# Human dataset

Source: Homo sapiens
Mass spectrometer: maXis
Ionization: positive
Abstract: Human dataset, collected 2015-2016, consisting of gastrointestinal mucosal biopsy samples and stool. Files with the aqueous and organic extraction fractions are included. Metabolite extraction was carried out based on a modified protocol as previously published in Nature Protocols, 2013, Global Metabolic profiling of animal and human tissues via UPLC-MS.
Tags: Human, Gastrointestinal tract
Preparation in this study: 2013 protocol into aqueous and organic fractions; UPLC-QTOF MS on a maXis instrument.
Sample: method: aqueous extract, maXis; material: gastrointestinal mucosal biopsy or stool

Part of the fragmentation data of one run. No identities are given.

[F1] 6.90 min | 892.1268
MAJOR: m/z 110.072 / 120.080 / 129.103 / 185.164
MODERATE: m/z 136.075 / 169.096 / 212.101 / 213.086 / 284.124 / 298.140

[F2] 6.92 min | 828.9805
MAJOR: m/z 110.071 / 120.081 / 129.102 / 136.075
MODERATE: m/z 141.104 / 169.098 / 185.163 / 212.105 / 213.157 / 237.126

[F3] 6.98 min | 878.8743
MAJOR: m/z 110.071 / 120.080 / 129.102 / 185.165 / 237.132
MODERATE: m/z 159.088 / 159.108 / 169.095 / 213.158 / 270.147

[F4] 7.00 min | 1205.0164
MAJOR: m/z 110.070 / 120.080 / 129.103 / 185.164 / 237.131
MODERATE: m/z 235.120 / 274.092 / 543.292 / 898.497 / 961.182

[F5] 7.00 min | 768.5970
MAJOR: m/z 110.071 / 120.080 / 129.101
MODERATE: m/z 159.089 / 173.129 / 185.129 / 201.123 / 237.129 / 240.135 / 298.139

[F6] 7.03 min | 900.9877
MAJOR: m/z 110.071 / 120.080 / 129.102 / 212.102 / 414.298
MODERATE: m/z 136.076 / 185.164 / 209.101 / 415.304 / 432.315

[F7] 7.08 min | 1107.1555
MAJOR: m/z 110.071 / 120.082 / 136.078 / 244.093
MODERATE: m/z 129.102 / 166.060 / 212.102 / 213.159 / 298.138 / 302.103

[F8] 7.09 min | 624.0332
MAJOR: m/z 622.029
MODERATE: m/z 540.005
MINOR: m/z 331.953 / 393.970 / 413.977 / 455.987 / 475.993 / 477.989 / 558.015 / 624.033

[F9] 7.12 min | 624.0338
MAJOR: m/z 622.029
MODERATE: m/z 540.005
MINOR: m/z 331.953 / 393.970 / 413.975 / 455.986 / 475.993 / 477.988 / 558.016 / 624.033

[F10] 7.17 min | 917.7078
MAJOR: m/z 110.072 / 120.080 / 129.101 / 136.076 / 185.163
MODERATE: m/z 171.112 / 209.102 / 212.104 / 213.086 / 237.132

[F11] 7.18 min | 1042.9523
MAJOR: m/z 110.072 / 120.081 / 129.102 / 185.164 / 213.159
MODERATE: m/z 136.077 / 209.101 / 237.135 / 283.140 / 284.122

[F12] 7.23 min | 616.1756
MAJOR: m/z 616.175
MODERATE: m/z 557.162 / 558.165
MINOR: m/z 498.150 / 499.150 / 544.148 / 555.166 / 556.168 / 559.169 / 614.179

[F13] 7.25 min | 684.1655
MAJOR: m/z 521.136 / 522.137 / 594.167 / 656.166
MODERATE: m/z 499.142 / 579.143 / 595.175 / 612.178 / 638.159 / 657.171

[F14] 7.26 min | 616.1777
MAJOR: m/z 557.164 / 616.178
MODERATE: m/z 558.166
MINOR: m/z 498.149 / 543.147 / 555.167 / 556.169 / 559.169 / 614.180

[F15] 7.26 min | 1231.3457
MAJOR: m/z 615.168 / 616.172
MODERATE: m/z 571.177 / 617.177 / 1231.343
MINOR: m/z 498.150 / 572.181 / 597.155 / 614.173 / 1229.346

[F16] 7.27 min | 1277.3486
MAJOR: m/z 615.167 / 616.171
MODERATE: m/z 571.178 / 617.176 / 1231.346 / 1232.350 / 1233.351
MINOR: m/z 572.181 / 1229.356 / 1230.348

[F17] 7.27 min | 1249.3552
MAJOR: m/z 615.167 / 616.173 / 1231.346 / 1232.347
MODERATE: m/z 571.174 / 617.177 / 1233.353
MINOR: m/z 572.183 / 614.177 / 618.176

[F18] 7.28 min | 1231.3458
MAJOR: m/z 615.168 / 616.172
MODERATE: m/z 571.178 / 572.182 / 617.177 / 1231.343
MINOR: m/z 498.150 / 597.157 / 613.171 / 1229.348

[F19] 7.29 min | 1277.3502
MAJOR: m/z 615.167 / 616.173 / 1231.346
MODERATE: m/z 571.179 / 1232.349 / 1233.354
MINOR: m/z 572.180 / 613.172 / 617.175 / 1229.351

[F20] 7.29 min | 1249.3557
MAJOR: m/z 615.168 / 616.174 / 1231.345 / 1232.345
MODERATE: m/z 571.177 / 617.175 / 1233.355
MINOR: m/z 572.179 / 618.180 / 1230.356

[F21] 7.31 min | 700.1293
MAJOR: m/z 672.133 / 690.138
MODERATE: m/z 616.175 / 654.119 / 655.122 / 670.134 / 673.138 / 674.142 / 691.142 / 692.158

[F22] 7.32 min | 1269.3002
MAJOR: m/z 616.175 / 617.181
MODERATE: m/z 120.080 / 618.179 / 1269.284
MINOR: m/z 110.071 / 207.104 / 237.131 / 614.176 / 615.172

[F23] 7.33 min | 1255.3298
MAJOR: m/z 616.172 / 1253.328
MODERATE: m/z 129.101 / 571.179 / 615.164 / 617.179 / 618.181 / 1232.359 / 1233.345 / 1255.330

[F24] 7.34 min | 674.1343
MAJOR: m/z 616.175
MODERATE: m/z 521.136 / 557.164 / 614.179 / 617.177 / 656.168
MINOR: m/z 522.148 / 594.169 / 595.169 / 618.179

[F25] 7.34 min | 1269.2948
MAJOR: m/z 616.175
MODERATE: m/z 120.081 / 617.177 / 1269.298
MINOR: m/z 110.071 / 130.107 / 237.133 / 264.141 / 614.182 / 618.175

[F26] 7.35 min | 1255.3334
MAJOR: m/z 616.173 / 1253.324
MODERATE: m/z 185.164 / 572.177 / 615.163 / 617.175 / 618.171 / 1233.343 / 1234.344 / 1255.330

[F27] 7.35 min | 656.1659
MAJOR: m/z 616.176 / 617.179
MODERATE: m/z 557.162
MINOR: m/z 558.164 / 614.180 / 615.180 / 618.180

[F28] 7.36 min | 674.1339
MAJOR: m/z 616.174 / 617.176
MODERATE: m/z 521.139 / 557.160 / 594.165 / 614.176 / 618.177 / 656.164 / 657.176
MINOR: m/z 638.152

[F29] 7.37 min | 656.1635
MAJOR: m/z 616.175 / 617.178
MODERATE: m/z 557.163
MINOR: m/z 558.166 / 614.179 / 615.181 / 618.181

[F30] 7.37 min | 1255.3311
MAJOR: m/z 616.171 / 617.172 / 1253.325
MODERATE: m/z 110.070 / 120.079 / 129.100 / 185.164 / 615.170 / 1233.354 / 1255.322

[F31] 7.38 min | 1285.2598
MAJOR: m/z 120.080 / 616.175 / 617.178
MODERATE: m/z 129.102 / 185.165 / 235.133 / 319.136 / 340.192 / 539.369 / 618.186

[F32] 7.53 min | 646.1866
MAJOR: m/z 631.156 / 646.186
MODERATE: m/z 129.020 / 197.098 / 305.139 / 327.125 / 586.420 / 603.175 / 632.164 / 644.003

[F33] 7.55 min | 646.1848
MAJOR: m/z 603.170 / 631.163 / 646.187
MODERATE: m/z 124.085 / 303.093 / 409.478 / 582.228 / 604.164 / 615.172 / 644.016

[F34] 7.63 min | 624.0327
MAJOR: m/z 622.029
MODERATE: m/z 540.005
MINOR: m/z 393.969 / 413.975 / 455.987 / 475.993 / 477.989 / 558.016 / 624.032

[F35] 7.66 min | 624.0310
MAJOR: m/z 622.029
MODERATE: m/z 540.004
MINOR: m/z 331.952 / 393.970 / 455.985 / 475.993 / 477.988 / 558.015 / 624.034

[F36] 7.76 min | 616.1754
MAJOR: m/z 557.162 / 616.175
MODERATE: m/z 558.164
MINOR: m/z 425.655 / 498.143 / 543.152 / 555.166 / 558.279 / 559.171 / 614.181

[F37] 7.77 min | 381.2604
MAJOR: m/z 171.062 / 381.259
MODERATE: m/z 140.997 / 172.068
MINOR: m/z 107.045 / 145.067 / 177.995 / 180.988 / 303.169 / 331.215

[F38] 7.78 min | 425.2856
MAJOR: m/z 425.285
MODERATE: m/z 184.079 / 215.088 / 217.100 / 230.083 / 239.061 / 268.302 / 313.200 / 321.238
MINOR: m/z 285.181

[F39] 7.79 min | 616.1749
MAJOR: m/z 557.162 / 616.174
MODERATE: m/z 558.164
MINOR: m/z 498.145 / 500.123 / 540.018 / 556.171 / 557.256 / 559.164 / 614.180

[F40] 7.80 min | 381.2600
MAJOR: m/z 171.062 / 381.260
MODERATE: m/z 173.078
MINOR: m/z 148.041 / 152.100 / 167.926 / 173.122 / 211.943 / 269.100 / 295.195

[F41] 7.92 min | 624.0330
MAJOR: m/z 622.029
MODERATE: m/z 540.005
MINOR: m/z 331.952 / 393.969 / 415.971 / 455.986 / 475.992 / 477.989 / 558.015 / 624.033

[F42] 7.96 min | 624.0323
MAJOR: m/z 622.029
MODERATE: m/z 540.005
MINOR: m/z 393.970 / 415.971 / 455.985 / 475.992 / 477.987 / 558.015 / 624.033

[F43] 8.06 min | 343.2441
MAJOR: m/z 343.245
MODERATE: m/z 186.225
MINOR: m/z 95.861 / 97.990 / 113.060 / 185.013 / 203.217 / 214.847 / 227.051 / 275.206

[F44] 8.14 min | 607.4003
MAJOR: m/z 607.400
MINOR: m/z 110.074 / 156.087 / 167.074 / 177.109 / 282.776 / 361.097 / 416.198 / 480.010 / 515.717

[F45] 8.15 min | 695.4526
MAJOR: m/z 695.453
MINOR: m/z 110.069 / 331.294 / 386.019 / 426.340 / 467.183 / 530.002 / 612.470 / 622.025 / 644.314

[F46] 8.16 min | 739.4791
MAJOR: m/z 739.479
MODERATE: m/z 159.092
MINOR: m/z 110.077 / 130.107 / 201.126 / 222.094 / 226.115 / 230.080 / 298.144 / 575.339

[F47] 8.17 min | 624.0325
MAJOR: m/z 622.029
MODERATE: m/z 540.005
MINOR: m/z 393.969 / 415.971 / 455.986 / 475.993 / 477.987 / 541.007 / 558.014 / 624.030

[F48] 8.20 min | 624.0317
MAJOR: m/z 622.029
MODERATE: m/z 540.005
MINOR: m/z 393.969 / 455.986 / 475.993 / 477.988 / 541.007 / 558.013

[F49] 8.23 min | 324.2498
MAJOR: m/z 324.250
MODERATE: m/z 131.050 / 165.112
MINOR: m/z 103.124 / 187.006 / 208.003 / 213.038 / 223.204 / 262.145 / 303.180

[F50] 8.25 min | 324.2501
MAJOR: m/z 324.249
MODERATE: m/z 65.989 / 115.077 / 168.955 / 173.156 / 222.216 / 231.091
MINOR: m/z 164.016 / 202.807 / 220.796

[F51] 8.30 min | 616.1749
MAJOR: m/z 557.163 / 616.177
MODERATE: m/z 558.160 / 559.168
MINOR: m/z 351.955 / 443.200 / 488.114 / 498.145 / 499.160 / 555.166

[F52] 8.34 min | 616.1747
MAJOR: m/z 616.177
MODERATE: m/z 557.159 / 557.317 / 558.029 / 558.163 / 614.176
MINOR: m/z 337.272 / 539.997 / 559.171 / 560.174

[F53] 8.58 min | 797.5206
MAJOR: m/z 797.522
MINOR: m/z 129.102 / 159.092 / 184.073 / 313.273 / 459.251 / 518.313 / 563.222 / 681.408 / 732.945

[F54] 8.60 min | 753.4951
MAJOR: m/z 753.494
MINOR: m/z 110.071 / 129.109 / 143.091 / 179.139 / 184.075 / 281.934 / 463.296 / 622.031 / 729.929

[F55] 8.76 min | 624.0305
MAJOR: m/z 622.029
MODERATE: m/z 540.005
MINOR: m/z 393.971 / 413.975 / 455.986 / 475.992 / 477.989 / 541.007 / 558.016 / 624.031

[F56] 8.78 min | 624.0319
MAJOR: m/z 622.028
MODERATE: m/z 540.004
MINOR: m/z 331.952 / 393.969 / 415.970 / 455.985 / 475.994 / 477.988 / 558.015 / 624.030

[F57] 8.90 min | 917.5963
MAJOR: m/z 339.288 / 438.296 / 480.306
MODERATE: m/z 266.283 / 284.296 / 340.291 / 420.286 / 439.300 / 462.296 / 481.310

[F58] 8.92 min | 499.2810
MAJOR: m/z 459.246
MODERATE: m/z 176.991 / 184.072 / 195.001 / 308.943 / 339.286 / 340.295 / 441.231 / 460.248 / 475.209

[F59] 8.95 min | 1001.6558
MAJOR: m/z 522.354
MODERATE: m/z 104.106 / 184.072 / 523.355
MINOR: m/z 197.126 / 339.288 / 504.345 / 522.419 / 524.363 / 544.335

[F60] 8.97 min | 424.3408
MAJOR: m/z 424.341
MODERATE: m/z 137.097 / 144.098 / 174.990 / 176.164 / 222.960 / 245.221 / 313.199 / 322.308 / 331.214
